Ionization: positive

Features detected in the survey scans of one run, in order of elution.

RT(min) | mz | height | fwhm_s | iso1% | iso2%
15.84 | 515.364 | 5.1e1 | 3 | - | -
15.84 | 655.418 | 4.9e1 | 5 | 58 | -
15.84 | 103.957 | 4.8e1 | 27 | - | -
15.84 | 766.476 | 4.6e1 | 6 | - | -
15.84 | 769.489 | 3.6e1 | 7 | - | -
15.85 | 531.386 | 1.0e2 | 6 | 40 | -
15.86 | 964.620 | 7.2e1 | 18 | 52 | -
15.86 | 643.446 | 6.0e1 | 5 | - | -
15.86 | 640.283 | 9.8e1 | 5 | - | -
15.86 | 796.517 | 9.4e1 | 3 | - | -
15.86 | 886.543 | 3.5e1 | 2 | - | -
15.87 | 801.454 | 1.5e2 | 7 | - | -
15.87 | 554.509 | 1.2e2 | 10 | - | -
15.87 | 643.458 | 5.5e1 | 6 | 57 | -
15.87 | 311.234 | 5.2e1 | 7 | - | -
15.87 | 282.277 | 4.7e1 | 5 | - | -
15.87 | 977.571 | 3.9e1 | 6 | - | -
15.88 | 625.440 | 9.0e1 | 5 | - | -
15.88 | 781.527 | 7.2e1 | 4 | - | -
15.88 | 626.454 | 3.6e1 | 6 | - | -
15.88 | 182.963 | 3.5e1 | 11 | - | -
15.89 | 738.531 | 1.3e2 | 7 | 47 | -
15.89 | 742.516 | 3.7e1 | 4 | - | -
15.90 | 555.511 | 5.1e1 | 11 | - | -
15.91 | 805.499 | 1.1e2 | 6 | - | -
15.91 | 603.453 | 5.7e1 | 10 | - | -
15.91 | 730.460 | 4.4e1 | 5 | - | -
15.92 | 707.404 | 1.0e2 | 3 | - | -
15.92 | 821.463 | 8.2e1 | 5 | - | -
15.92 | 737.486 | 5.8e1 | 3 | - | -
15.92 | 586.436 | 4.4e1 | 5 | - | -
15.92 | 545.386 | 4.1e1 | 5 | - | -
15.92 | 963.592 | 3.6e1 | 8 | - | -
15.92 | 527.367 | 3.5e1 | 5 | - | -
15.92 | 788.479 | 1.2e2 | 5 | - | -
15.92 | 747.449 | 1.1e2 | 3 | - | -
15.92 | 653.259 | 1.1e2 | 6 | 50 | -
15.92 | 585.425 | 1.1e2 | 7 | - | -
15.92 | 783.538 | 1.0e2 | 3 | - | -
15.92 | 742.416 | 4.7e1 | 5 | - | -
15.92 | 750.432 | 3.9e1 | 7 | - | -
15.92 | 771.490 | 3.8e1 | 2 | - | -
15.92 | 690.423 | 3.5e1 | 7 | - | -
15.92 | 702.443 | 3.5e1 | 5 | - | -
15.93 | 669.257 | 1.5e2 | 6 | 54 | -
15.93 | 741.401 | 1.0e2 | 6 | - | -
15.93 | 821.472 | 9.4e1 | 7 | - | -
15.93 | 614.468 | 5.2e1 | 13 | - | -
15.93 | 634.411 | 5.1e1 | 3 | - | -
15.93 | 897.447 | 5.0e1 | 6 | - | -
15.93 | 837.577 | 4.3e1 | 5 | - | -
15.93 | 415.222 | 3.9e1 | 5 | - | -
15.93 | 229.140 | 3.7e1 | 29 | - | -
15.93 | 834.555 | 3.7e1 | 3 | - | -
15.93 | 641.284 | 3.5e1 | 6 | - | -
15.94 | 899.433 | 5.1e1 | 6 | - | -
15.94 | 689.428 | 4.8e1 | 5 | - | -
15.94 | 647.398 | 4.1e1 | 7 | - | -
15.94 | 934.628 | 4.0e1 | 5 | - | -
15.95 | 783.560 | 9.1e1 | 4 | - | -
15.95 | 631.393 | 5.8e1 | 7 | - | -
15.96 | 633.412 | 1.4e2 | 5 | - | -
15.96 | 383.252 | 1.3e2 | 6 | 31 | -
15.96 | 316.198 | 9.2e1 | 4 | - | -
15.96 | 655.275 | 7.0e1 | 10 | 48 | -
15.96 | 757.542 | 6.1e1 | 2 | - | -
15.96 | 969.565 | 5.3e1 | 7 | - | -
15.96 | 333.204 | 4.6e1 | 5 | - | -
15.96 | 687.259 | 3.9e1 | 9 | - | -
15.97 | 599.407 | 1.5e2 | 6 | - | -
15.97 | 616.410 | 1.0e2 | 3 | - | -
15.97 | 451.283 | 9.6e1 | 5 | 42 | -
15.97 | 435.287 | 9.2e1 | 6 | - | -
15.97 | 665.388 | 7.2e1 | 7 | 61 | -
15.97 | 467.281 | 5.8e1 | 7 | - | -
15.97 | 645.267 | 1.1e2 | 6 | 46 | -
15.97 | 316.202 | 7.7e1 | 4 | - | -
15.97 | 381.244 | 7.2e1 | 3 | - | -
15.97 | 573.479 | 5.6e1 | 4 | - | -
15.97 | 632.400 | 4.8e1 | 5 | - | -
15.97 | 343.224 | 4.8e1 | 8 | - | -
15.97 | 531.387 | 4.4e1 | 3 | - | -
15.97 | 291.192 | 4.2e1 | 6 | - | -
15.97 | 352.320 | 3.9e1 | 5 | - | -
15.97 | 221.150 | 3.7e1 | 5 | - | -
15.97 | 289.180 | 3.6e1 | 5 | - | -
15.98 | 833.487 | 1.1e2 | 4 | - | -
15.98 | 592.496 | 1.1e2 | 9 | - | -
15.98 | 660.431 | 9.3e1 | 4 | - | -
15.98 | 315.191 | 5.7e1 | 5 | - | -
15.98 | 791.469 | 4.7e1 | 2 | - | -
15.98 | 341.208 | 4.1e1 | 5 | - | -
15.98 | 237.147 | 3.7e1 | 4 | - | -
15.98 | 607.278 | 3.7e1 | 4 | 57 | -
15.99 | 749.401 | 5.8e1 | 4 | - | -
16.00 | 911.537 | 3.5e1 | 9 | - | -
16.01 | 953.554 | 7.7e1 | 8 | 66 | 42
16.01 | 573.472 | 6.8e1 | 8 | - | -
16.02 | 801.431 | 5.0e1 | 5 | - | -
16.02 | 820.512 | 7.2e1 | 4 | - | -
